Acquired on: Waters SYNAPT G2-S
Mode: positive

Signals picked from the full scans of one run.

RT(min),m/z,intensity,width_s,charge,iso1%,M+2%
0.88,488.985,6.0e3,17,-,-,-
0.88,137.046,5.5e3,20,-,-,-
0.88,330.997,4.9e3,17,-,-,-
0.88,165.066,3.8e3,15,-,-,-
0.88,405.982,3.6e3,15,-,-,-
0.88,333.045,3.1e3,17,-,-,-
0.88,142.086,3.1e3,24,-,-,-
0.88,230.990,3.0e3,20,-,-,-
0.88,404.995,2.5e3,20,-,-,-
0.88,270.976,2.4e3,17,-,-,-
0.88,172.002,2.2e3,20,-,-,-
0.88,355.026,2.0e3,15,-,-,-
0.88,112.039,1.8e3,20,-,-,-
0.88,230.959,1.7e3,17,-,-,-
0.88,346.991,1.6e3,15,-,-,-
0.88,221.003,1.4e3,17,-,-,-
0.88,271.985,1.4e3,17,-,-,-
0.94,167.056,1.3e5,15,1,6,2
0.94,110.035,1.3e4,15,-,-,-
0.94,423.007,7.4e3,15,-,-,-
0.94,377.987,6.9e3,15,-,-,-
0.94,236.998,6.4e3,24,-,-,-
0.94,421.977,5.0e3,15,-,-,-
0.94,393.982,4.9e3,15,-,-,-
0.94,438.979,4.5e3,15,-,-,-
0.94,153.040,4.3e3,15,-,-,-
0.94,504.981,3.5e3,15,-,-,-
0.94,312.953,1.7e3,25,-,-,-
0.94,361.955,1.6e3,15,-,-,-
0.94,136.014,1.6e3,15,-,-,-
0.94,154.966,1.5e3,48,-,-,-
1.02,229.155,1.1e5,40,1,10,1
1.02,262.128,8.5e3,20,-,-,-
1.02,201.956,5.7e3,16,-,-,-
1.02,202.118,3.7e3,20,-,-,-
1.02,231.146,3.5e3,20,-,-,-
1.02,340.102,3.5e3,23,1,23,-
1.08,367.149,1.5e4,21,1,18,-
1.08,146.081,1.3e4,13,-,-,-
1.08,289.055,1.0e4,16,-,-,-
